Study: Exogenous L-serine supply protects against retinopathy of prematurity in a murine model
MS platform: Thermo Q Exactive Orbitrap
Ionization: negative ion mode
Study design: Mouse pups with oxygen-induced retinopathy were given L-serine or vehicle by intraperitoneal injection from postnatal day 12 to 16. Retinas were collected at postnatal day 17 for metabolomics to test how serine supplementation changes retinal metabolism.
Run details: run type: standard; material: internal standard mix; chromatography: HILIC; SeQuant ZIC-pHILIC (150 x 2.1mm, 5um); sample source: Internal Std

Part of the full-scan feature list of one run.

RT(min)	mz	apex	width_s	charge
3.02	309.1694	7.0e4	9	-
3.02	271.9619	4.4e4	12	-
3.02	225.1231	4.3e4	7	-
3.02	467.1399	4.3e4	8	-
3.04	165.9776	1.1e6	9	-
3.04	245.9347	9.4e5	10	1
3.04	167.9733	7.1e4	10	-
3.08	171.1376	4.4e5	8	1
3.11	236.0772	5.1e5	6	1
3.11	188.1100	4.2e5	8	1
3.11	261.0481	7.4e4	6	-
3.11	349.9809	5.3e4	9	-
3.11	351.9789	4.5e4	9	-
3.13	165.0394	7.8e5	8	1
3.13	126.0158	1.6e5	9	-
3.13	149.0081	1.3e5	8	-
3.13	166.0389	6.3e4	6	-
3.15	106.0203	8.4e4	5	-
3.17	157.1219	9.3e5	8	1
3.17	109.9406	3.7e4	9	-
3.19	229.9348	2.6e5	10	1
3.19	239.9814	9.1e4	9	-
3.19	318.8675	5.1e4	10	-
3.19	220.0998	3.8e4	6	-
3.25	150.0003	1.2e5	8	-
3.30	143.1062	1.7e5	8	-
3.30	231.9222	1.2e5	11	-
3.34	112.9841	3.2e6	7	1
3.34	68.9945	3.9e5	4	-
3.36	213.9624	1.0e6	11	1
3.36	242.1748	2.0e5	4	-
3.36	171.1011	8.1e4	7	-
3.36	203.8675	6.2e4	43	-
3.36	205.8657	5.5e4	31	-
3.39	85.0282	4.6e5	7	1
3.39	293.1745	9.8e4	5	-
3.39	207.0106	6.8e4	12	-
3.39	245.9345	5.1e4	5	-
3.39	129.0906	4.9e4	5	-
3.41	123.9006	8.9e4	63	-
3.41	194.8671	8.5e4	16	-
3.41	196.8652	7.1e4	21	-
3.41	107.9327	4.0e4	42	-
3.48	105.9346	1.1e5	17	-
3.48	155.9454	4.0e4	30	-
3.50	172.9564	8.7e5	41	-
3.50	154.9458	4.6e5	44	-
3.50	196.9928	1.2e5	49	-
3.50	173.9560	7.5e4	41	1
3.50	292.8902	6.5e4	16	-
3.50	194.9383	5.9e4	42	-
3.50	174.9532	4.9e4	29	-
3.52	232.9233	1.3e5	25	-
3.54	204.9988	3.9e4	33	-
3.56	165.9395	1.1e5	13	1
3.58	106.0596	9.4e4	11	-
3.58	124.0059	5.0e4	13	-
3.61	165.9774	2.2e7	12	1
3.61	166.9770	2.3e5	12	-
3.61	119.9932	1.6e5	12	-
3.61	181.9724	7.9e4	12	-
3.61	150.0004	4.8e4	17	-
3.63	134.0055	6.9e5	13	1
3.63	199.9500	3.5e5	12	1
3.63	166.9746	4.1e4	11	-
3.63	115.0750	3.8e4	40	-
3.67	106.0195	8.0e4	10	-
3.69	162.9014	4.0e4	10	-
3.74	217.0828	4.4e4	13	-
3.80	106.0592	1.0e5	13	-
3.85	106.0201	1.1e5	11	-
3.85	107.0151	4.0e4	22	-
3.87	135.0297	5.4e4	28	-
3.96	106.0596	1.0e5	7	-
3.96	67.0289	4.0e4	9	-
4.03	91.0208	4.4e5	16	-
4.03	74.9895	4.0e4	16	-
4.09	106.0591	1.1e5	14	-
4.14	106.0196	1.1e5	14	-
4.27	114.9349	4.5e5	113	-
4.29	68.0129	1.3e5	15	-
4.29	106.0597	1.1e5	12	-
4.29	144.0473	3.7e4	24	-
4.32	79.0289	4.7e4	52	-
4.36	130.0396	4.5e5	111	-
4.36	111.0186	4.9e4	77	-
4.38	146.0708	1.4e5	86	1
4.38	135.0298	6.6e4	53	-
4.38	107.0147	3.9e4	18	-
4.40	106.0195	1.0e5	13	-
4.40	106.0589	9.4e4	10	-
4.40	134.0583	5.0e4	18	-
4.42	82.0286	1.6e5	8	-
4.45	133.9903	6.5e4	24	-
4.51	101.0595	3.9e4	37	-
4.56	82.0285	1.7e5	79	-
4.56	177.0767	1.6e5	115	-
4.58	162.0658	1.6e5	58	-
4.71	152.9848	4.0e4	17	-
4.73	84.9499	5.1e4	10	-
4.73	121.0280	4.1e4	26	-
4.75	82.9529	1.5e5	12	-
4.77	106.0589	9.2e4	26	-
4.80	117.0192	7.3e4	92	-
4.82	106.0199	1.1e5	17	-
5.01	106.0201	9.8e4	9	-
5.08	110.9744	1.9e5	11	-
5.08	106.0193	5.9e4	12	-
5.12	106.0596	9.5e4	25	-
5.12	126.9036	6.4e4	24	-
5.17	135.0298	5.5e4	28	-
5.17	191.0560	3.9e4	99	-
5.19	117.0192	6.4e4	40	-
5.23	133.9902	4.5e4	20	-
5.35	235.9522	8.5e4	25	-
5.37	248.8923	3.5e5	7	-
5.37	250.8905	1.3e5	8	-
5.37	186.9042	8.1e4	11	-
5.44	209.9476	9.6e4	15	-
5.44	225.9252	5.6e4	13	-
5.44	150.9194	4.6e4	13	-
5.46	146.9644	3.8e5	15	-
5.53	135.9881	9.8e4	15	-
5.53	208.9260	6.5e4	17	-
5.53	99.0009	4.8e4	13	-
5.55	119.9932	2.9e6	13	1
5.55	104.0162	3.9e4	16	-
5.59	106.0196	7.9e4	40	-
5.68	106.0591	7.6e4	36	-
5.90	144.0552	1.2e5	101	-
5.92	106.0597	6.7e4	18	-
6.17	106.0200	6.7e4	25	-
6.21	137.0342	4.7e4	20	-
6.30	106.0598	4.6e4	7	-
6.36	106.0198	5.9e4	28	-
6.43	106.0591	5.0e4	15	1
6.50	133.9903	3.9e4	145	-
6.52	292.8903	6.8e4	157	-
6.57	106.0203	5.1e4	15	-
6.68	106.0594	5.8e4	27	-
6.79	68.0129	8.0e4	12	-
6.79	194.9044	7.8e4	180	-
6.79	310.9009	4.1e4	143	-
6.90	89.0231	3.5e5	17	1
6.90	120.0189	5.3e4	196	-
6.90	191.0182	5.1e4	16	-
6.90	135.0298	3.8e4	97	-
6.92	106.0197	5.6e4	11	-
6.99	106.0596	6.1e4	12	-
7.26	348.0629	9.9e4	17	1
7.32	174.0975	1.1e6	16	-
7.32	173.0941	7.4e4	16	-
7.41	83.0238	5.1e5	59	-
7.41	161.0454	5.7e4	46	-
7.47	116.9271	1.2e5	185	-
7.63	128.0339	2.1e5	13	1
7.63	308.0131	3.9e4	12	-
7.65	134.0476	7.0e5	13	-
7.88	171.0662	1.4e5	41	1
7.88	106.0594	4.1e4	21	-
8.00	311.0686	4.1e4	16	-
8.04	137.1030	7.9e5	16	-
8.20	107.9328	5.9e4	94	-
8.20	155.9454	5.4e4	152	-
8.22	105.9346	1.7e5	73	-
8.22	196.9929	1.6e5	164	-
8.22	173.9560	1.1e5	149	-
8.22	194.8672	7.8e4	72	-
8.22	196.8654	7.0e4	94	-
8.29	172.9565	1.4e6	157	-
8.29	154.9459	7.7e5	157	-
8.29	174.9533	7.1e4	133	-
8.36	194.9384	8.5e4	168	-
8.45	149.0455	4.0e4	20	-
8.50	109.9406	4.6e4	12	-
8.52	137.1030	7.2e5	15	-
8.52	135.9436	5.8e5	14	1
8.52	184.9365	4.7e4	14	-
8.52	224.8765	4.7e4	12	-
8.54	114.9349	4.2e5	104	-
8.54	203.8675	4.4e4	16	-
8.54	205.8658	4.1e4	18	-
8.56	115.0023	1.2e5	11	-
8.61	154.0561	5.6e5	11	-
8.61	328.0216	1.2e5	9	1
8.65	214.8315	6.8e4	9	-
8.65	126.9036	5.9e4	203	-
8.68	212.0149	4.5e4	7	-
8.68	221.7992	4.4e4	41	-
8.70	123.9006	6.0e5	41	1
8.72	286.9108	1.5e5	18	-
8.72	129.0179	1.1e5	11	-
8.72	288.9078	6.0e4	18	-
8.72	252.9774	3.9e4	14	-
8.77	132.8664	6.9e5	12	-
8.77	250.9804	9.4e4	15	-
8.77	92.9268	8.4e4	8	-
8.77	209.9328	6.9e4	14	1
8.77	94.9238	5.4e4	8	-
8.77	96.9685	4.7e4	11	-
8.79	208.9332	8.2e5	15	-
8.79	134.8638	6.9e5	10	-
8.79	169.8326	5.2e5	11	-
8.79	167.8353	4.0e5	11	-
8.79	210.9303	3.1e5	15	-
8.79	171.8302	1.8e5	11	-
8.79	136.8617	1.7e5	11	-
8.79	173.8277	5.2e4	11	-
8.81	83.0238	1.8e5	64	-
8.86	127.8959	6.2e4	40	-
8.88	223.7971	4.8e4	30	-
9.11	212.8334	9.6e4	44	-
9.11	125.8977	6.3e4	54	-
9.16	214.8315	8.7e4	44	-
9.20	135.0285	1.2e5	17	1
9.23	191.0547	1.7e5	11	1
9.25	194.9385	1.1e5	152	-
9.25	166.0529	4.6e4	204	-
9.32	92.0242	7.4e4	8	-
9.53	310.9009	5.7e4	143	-
9.62	120.0553	5.7e4	43	-
9.71	165.0178	4.6e6	10	1
9.71	121.0281	1.9e6	10	1
9.83	122.0841	4.1e5	14	-
9.90	190.0925	1.5e6	12	-
9.90	364.0579	1.3e5	12	1
9.90	189.0891	1.0e5	12	-
9.90	403.1757	7.9e4	10	-
9.92	212.0744	1.6e5	15	-
9.94	252.0671	4.0e4	17	-
10.06	156.9428	4.8e4	73	-
10.10	145.0506	5.9e4	11	-
10.17	346.0546	1.1e5	8	1
10.17	205.8312	7.6e4	209	-
10.19	195.0496	1.4e5	152	-
10.22	131.0349	6.2e4	10	-
10.43	203.8331	7.9e4	234	-
10.45	292.8904	8.5e4	143	-
10.47	134.9717	4.0e4	81	-
10.61	174.9534	1.0e5	195	-
10.61	96.9761	7.7e4	398	-
10.63	232.9235	2.8e5	165	-
10.66	196.9930	2.4e5	196	-
10.68	145.0506	4.1e4	17	-
10.75	147.0284	7.5e4	19	1
10.79	120.0684	3.5e5	12	-
10.84	132.0553	7.6e4	16	1
10.84	131.0349	6.1e4	13	-
10.84	145.0506	5.5e4	17	-
10.84	163.0611	3.9e4	22	-
10.90	117.0179	4.9e4	9	-
10.95	203.9750	2.9e5	8	-
11.02	95.9789	1.2e5	255	-
11.02	155.9455	8.3e4	195	-
11.02	156.9429	4.2e4	49	-
11.04	152.9849	4.5e4	7	-
11.20	146.0444	1.7e5	10	1
11.20	131.0349	5.5e4	24	-
11.22	152.0583	1.7e6	10	-
11.22	134.0477	1.8e5	8	-
11.22	107.0651	1.4e5	8	-
11.22	174.0402	1.1e5	10	-
11.22	151.0549	5.5e4	8	-
11.32	132.0288	4.0e5	22	-
11.32	124.0060	7.0e4	17	-
11.32	159.0212	5.7e4	21	-
11.41	133.0128	5.5e5	44	-
11.41	134.0477	1.3e5	8	-
11.50	137.0392	1.3e6	22	-
11.50	92.0462	1.1e5	21	-
11.57	123.0600	6.3e5	14	-
11.57	297.0254	1.0e5	14	-
11.57	115.0023	4.5e4	50	-
11.59	426.0211	5.7e4	22	-
11.82	156.9427	4.2e4	29	-
11.85	233.9230	3.9e4	36	-
11.94	166.9824	1.7e5	198	-
11.96	172.9565	1.9e6	195	-
11.96	154.9459	1.0e6	196	-
12.01	92.0462	1.3e5	11	-
12.03	173.9561	1.6e5	195	-
12.05	156.9428	5.0e4	7	-
12.08	96.9588	5.4e4	6	-
12.08	183.9986	4.7e4	123	1
12.13	145.0605	1.6e5	10	1
12.17	341.1078	3.4e5	10	1
12.20	138.9693	1.2e5	7	-
12.20	439.0846	1.0e5	10	1
12.24	325.1832	5.4e5	50	1
12.24	339.1987	3.9e5	43	1
12.24	252.9231	3.5e5	21	-
12.24	297.1518	2.4e5	43	-
12.24	312.8900	1.3e5	15	-
12.24	330.9005	7.3e4	14	1
12.24	235.9120	4.0e4	35	1
12.26	234.9125	4.3e5	33	-
12.29	174.9455	1.1e6	33	-
12.32	105.9346	3.5e5	1112	-
12.32	194.8673	1.8e5	241	-
12.34	196.8655	1.7e5	305	1
12.34	107.9328	1.3e5	1040	-
12.34	125.8989	4.2e4	174	-
12.36	356.8605	4.5e4	29	-
12.43	78.9577	1.7e6	30	-
12.43	194.9451	5.5e5	24	-
12.43	292.9224	6.3e4	19	-
12.43	314.9042	5.8e4	25	-
12.45	96.9681	2.4e6	28	-
12.45	254.9122	7.8e5	26	-
12.45	236.9015	4.5e5	25	-
12.45	176.9346	4.0e5	24	-
12.45	334.8785	2.0e5	19	1
12.45	216.9272	9.7e4	30	-
12.45	394.8452	7.8e4	19	1
12.45	409.1443	4.7e4	24	1
12.45	165.0391	3.7e4	20	-
12.48	314.8790	3.3e5	26	-
12.48	296.8683	8.4e4	26	-
12.48	196.8935	6.2e4	28	-
12.48	374.8457	5.6e4	26	-
12.48	423.1600	4.3e4	25	1
12.54	154.0607	3.9e4	26	-
12.57	96.9759	6.2e4	16	-
12.59	362.0496	2.1e5	12	1
12.59	163.0720	1.4e5	25	-
12.66	165.0390	6.2e4	15	-
12.68	88.9868	9.9e4	15	-
12.68	108.0410	8.9e4	8	-
12.68	194.9045	7.4e4	105	-
12.68	191.0183	4.6e4	40	1
12.72	194.9356	1.9e5	25	-
12.72	270.9242	7.4e4	6	-
12.72	216.9176	6.0e4	7	-
12.72	348.9015	5.4e4	8	-
12.75	254.9026	1.5e5	19	-
12.75	96.9762	1.5e5	12	-
12.75	175.9355	7.9e4	20	-
12.75	236.8919	6.1e4	19	-
12.75	96.9407	4.6e4	5	-
12.77	96.9418	1.7e5	17	-
12.79	79.9561	1.3e5	16	-
12.82	96.9586	2.5e7	16	1
12.82	194.9260	6.6e6	13	-
12.82	196.9218	5.7e5	13	-
12.82	216.9081	4.6e5	16	-
12.82	97.9581	1.6e5	15	-
12.82	118.9406	9.5e4	17	-
12.82	236.8824	8.7e4	13	-
12.82	176.9155	8.4e4	13	-
12.82	336.8576	6.1e4	15	-
12.82	218.9039	4.4e4	15	-
12.84	196.9302	8.7e4	13	-
12.86	96.9758	2.4e5	9	-
12.86	254.8931	6.5e4	13	-
12.86	194.9747	4.3e4	11	-
12.88	195.9254	8.9e4	13	-
12.88	330.8406	5.7e4	13	-
12.88	156.9253	5.6e4	20	-
12.88	259.8382	4.0e4	15	-
12.93	232.8821	5.7e4	17	-
12.95	174.9360	1.6e6	20	-
12.99	252.9136	1.2e5	24	-
12.99	194.9354	9.5e4	8	-
12.99	216.9175	4.9e4	10	-
13.02	270.9242	8.4e4	14	-
13.02	348.9015	4.8e4	12	1
13.04	228.9198	4.4e4	11	-
13.06	88.9867	5.0e5	14	1
13.06	254.9122	6.4e4	21	-
13.06	288.9485	4.0e4	12	-
13.09	165.0390	4.2e4	50	-
13.11	140.0104	5.9e5	15	1
13.13	217.9878	7.1e4	18	-
13.15	114.9349	2.1e5	7	-
13.20	106.0397	1.1e6	47	1
13.20	107.0349	4.1e5	42	-
13.20	109.0394	1.2e5	28	1
13.20	83.0238	1.2e5	35	-
13.20	145.0505	7.8e4	28	1
13.20	91.0289	5.8e4	29	-
13.20	148.0502	4.3e4	28	-
13.20	92.0242	4.2e4	22	-
13.22	120.0553	3.9e4	48	-
13.25	174.9456	5.1e5	44	-
13.25	252.9231	1.8e5	44	-
13.25	312.8900	8.5e4	43	-
13.25	133.0128	6.0e4	87	-
13.27	114.9349	2.2e5	10	-
13.34	234.9125	2.4e5	44	-
13.38	330.9005	4.2e4	43	-
13.43	163.0720	8.1e4	50	-
13.45	132.0553	1.1e5	28	-
13.45	131.0349	9.4e4	28	-
13.45	121.0506	5.9e4	42	-
13.45	163.0611	5.7e4	28	-
13.45	122.0346	4.9e4	7	-
13.45	130.0397	4.6e4	7	-
13.45	90.0085	4.5e4	8	-
13.45	157.0505	4.1e4	28	-
13.45	136.0502	3.9e4	26	-
